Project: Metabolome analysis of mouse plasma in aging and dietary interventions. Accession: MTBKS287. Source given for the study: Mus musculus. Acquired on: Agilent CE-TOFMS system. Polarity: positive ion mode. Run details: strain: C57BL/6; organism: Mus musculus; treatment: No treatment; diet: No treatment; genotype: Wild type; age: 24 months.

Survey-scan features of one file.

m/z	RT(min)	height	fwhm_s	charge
153.035	22.86	6.6e3	23	-
311.254	22.87	4.7e3	12	-
165.014	22.87	2.6e3	29	-
182.032	22.88	3.4e3	10	-
162.995	22.89	4.8e3	9	-
93.049	22.89	3.1e3	15	-
66.427	22.90	5.9e3	5	-
66.992	22.90	3.4e3	3	-
66.436	22.95	6.0e3	9	-
66.705	22.96	4.2e3	6	-
83.149	22.96	2.8e3	9	-
182.038	22.97	2.8e3	3	-
66.160	22.99	1.4e4	22	-
87.081	22.99	2.7e3	19	-
66.531	23.00	5.2e3	6	-
65.986	23.03	8.8e3	4	-
66.634	23.05	4.3e3	5	-
65.789	23.06	1.3e4	5	-
66.719	23.07	4.1e3	6	-
116.996	23.09	5.8e3	10	-
66.309	23.10	7.0e3	11	-
66.205	23.11	1.0e4	4	-
93.052	23.11	2.8e3	6	-
83.149	23.12	2.8e3	10	-
66.254	23.15	8.2e3	4	-
68.017	23.15	4.3e3	7	-
107.072	23.15	4.0e3	29	-
64.020	23.18	3.3e3	20	-
162.990	23.19	5.2e3	36	-
355.281	23.20	6.3e3	75	-
385.298	23.20	2.6e3	7	-
107.069	23.21	3.6e3	3	-
55.037	23.22	1.0e4	3	-
68.022	23.23	3.8e3	7	-
65.836	23.28	1.2e4	3	-
153.035	23.28	6.7e3	9	-
66.766	23.28	4.1e3	3	-
162.995	23.31	4.1e3	9	-
67.370	23.33	2.7e3	7	-
182.032	23.36	3.3e3	5	-
68.023	23.39	3.8e3	5	-
107.069	23.39	3.5e3	7	-
67.002	23.40	3.2e3	5	-
93.050	23.40	3.2e3	31	-
66.024	23.41	9.1e3	7	-
67.025	23.41	3.2e3	3	-
182.038	23.41	3.1e3	21	-
385.290	23.42	2.7e3	17	-
64.017	23.45	3.1e3	6	-
68.076	23.45	2.9e3	3	-
66.794	23.46	3.7e3	5	-
83.149	23.46	2.9e3	25	-
311.254	23.49	4.8e3	43	-
66.606	23.49	4.8e3	7	-
66.832	23.49	3.6e3	6	-
116.996	23.50	5.5e3	21	-
413.323	23.50	3.7e3	33	-
66.643	23.51	4.7e3	7	-
66.926	23.51	3.4e3	5	-
297.245	23.51	2.8e3	54	-
153.035	23.52	6.6e3	9	-
69.000	23.52	4.8e3	5	-
311.260	23.52	4.3e3	4	-
66.230	23.53	8.7e3	4	-
66.319	23.53	7.0e3	7	-
66.024	23.55	9.2e3	14	-
87.080	23.57	2.6e3	19	-
64.019	23.58	3.1e3	5	-
64.980	23.59	2.6e3	4	-
55.037	23.60	1.1e4	17	-
66.945	23.60	3.5e3	5	-
67.238	23.60	3.0e3	6	-
162.995	23.63	4.1e3	7	-
107.072	23.63	4.0e3	31	-
385.298	23.63	2.7e3	13	-
66.356	23.68	6.4e3	5	-
66.719	23.68	4.1e3	5	-
66.747	23.70	4.2e3	9	-
66.592	23.71	4.9e3	6	-
134.997	23.72	9.3e3	6	-
153.007	23.72	8.3e3	5	-
219.054	23.72	7.4e3	65	-
162.990	23.72	6.4e3	21	-
165.063	23.72	6.3e3	305	-
135.027	23.72	4.6e3	43	-
133.035	23.73	1.5e4	1203	-
153.031	23.73	7.8e3	25	-
84.962	23.73	4.6e3	6	-
67.021	23.76	3.4e3	7	-
66.728	23.79	3.9e3	4	-
64.019	23.81	2.9e3	9	-
153.031	23.82	6.6e3	9	-
116.996	23.83	4.9e3	16	-
67.223	23.85	3.1e3	5	-
66.160	23.87	1.3e4	10	-
68.020	23.87	3.9e3	5	-
65.921	23.88	1.0e4	5	-
93.049	23.88	2.9e3	5	-
55.037	23.90	1.1e4	9	-
107.073	23.90	3.5e3	16	-
67.016	23.92	3.2e3	5	-
66.785	23.93	3.8e3	5	-
93.053	23.95	3.1e3	31	-
297.245	23.95	2.6e3	7	-
135.023	23.96	3.0e3	6	-
66.182	24.00	1.3e4	3	-
183.211	24.00	2.7e3	122	-
425.213	24.01	6.7e3	21	-
66.160	24.03	1.4e4	5	-
93.049	24.05	3.1e3	8	-
66.281	24.09	7.7e3	5	-
66.973	24.09	3.3e3	5	-
83.149	24.09	2.8e3	9	-
65.874	24.10	1.1e4	3	-
68.022	24.10	4.1e3	15	-
93.052	24.11	2.9e3	7	-
197.229	24.12	2.8e3	151	-
66.898	24.15	3.4e3	5	-
311.254	24.16	4.8e3	33	-
66.024	24.17	9.1e3	7	-
162.991	24.17	4.8e3	4	-
97.202	24.17	2.8e3	3	-
67.002	24.18	3.3e3	11	-
182.033	24.21	3.5e3	50	-
413.323	24.22	3.9e3	56	-
135.027	24.22	3.3e3	20	-
297.239	24.22	2.9e3	9	-
66.399	24.23	6.3e3	6	-
68.018	24.23	3.9e3	5	-
68.021	24.28	4.2e3	5	-
87.080	24.29	2.9e3	51	-
182.038	24.30	2.8e3	8	-
68.067	24.30	2.6e3	7	-
66.029	24.31	8.8e3	5	-
66.160	24.33	1.3e4	8	-
116.996	24.33	5.2e3	18	-
162.991	24.33	5.1e3	9	-
67.021	24.37	3.4e3	5	-
66.024	24.43	9.0e3	7	-
107.073	24.43	3.8e3	35	-
66.160	24.45	1.3e4	4	-
55.037	24.45	1.1e4	13	-
68.998	24.46	5.8e3	222	-
182.033	24.46	4.0e3	37	-
67.342	24.46	2.7e3	11	-
67.181	24.47	3.2e3	7	-
385.291	24.48	2.8e3	25	-
68.022	24.49	3.9e3	4	-
93.092	24.51	5.3e3	1619	-
116.986	24.53	4.3e3	3	-
66.230	24.55	8.4e3	11	-
66.917	24.57	3.4e3	7	-
66.385	24.59	6.2e3	6	-
97.172	24.59	3.9e3	7	-
64.017	24.60	3.4e3	45	-
55.037	24.65	1.1e4	8	-
377.329	24.65	3.4e3	723	-
182.038	24.65	2.8e3	9	-
65.869	24.66	1.1e4	5	-
311.254	24.66	4.6e3	29	-
66.794	24.67	3.9e3	7	-
67.314	24.67	2.6e3	7	-
68.018	24.68	4.2e3	29	-
66.983	24.69	3.3e3	7	-
64.984	24.69	2.8e3	11	-
66.024	24.71	8.9e3	4	-
97.211	24.71	3.0e3	9	-
66.568	24.72	5.0e3	7	-
66.832	24.72	3.8e3	7	-
135.027	24.73	3.3e3	19	-
66.207	24.75	1.2e4	9	-
65.939	24.75	1.0e4	3	-
153.035	24.75	7.3e3	9	-
162.991	24.75	4.4e3	39	-
425.213	24.76	6.1e3	5	-
66.160	24.78	1.3e4	17	-
83.149	24.78	2.7e3	20	-
67.247	24.79	2.9e3	11	-
97.170	24.81	6.7e3	6	-
93.049	24.81	3.0e3	13	-
425.220	24.82	7.0e3	5	-
311.260	24.85	4.4e3	5	-
116.996	24.86	5.5e3	19	-
67.021	24.86	3.2e3	7	-
165.006	24.86	2.7e3	7	-
55.037	24.89	1.0e4	7	-
66.399	24.90	6.2e3	7	-
67.295	24.90	2.7e3	19	-
66.643	24.92	4.4e3	12	-
68.022	24.92	4.1e3	25	-
162.995	24.92	3.5e3	9	-
87.080	24.92	2.7e3	6	-
116.986	24.95	4.9e3	4	-
67.025	24.95	3.2e3	4	-
66.907	24.97	3.5e3	4	-
153.035	24.98	6.3e3	5	-
487.359	24.98	3.0e3	75	-
67.021	25.00	3.4e3	5	-
66.230	25.01	8.9e3	10	-
66.427	25.07	5.8e3	7	-
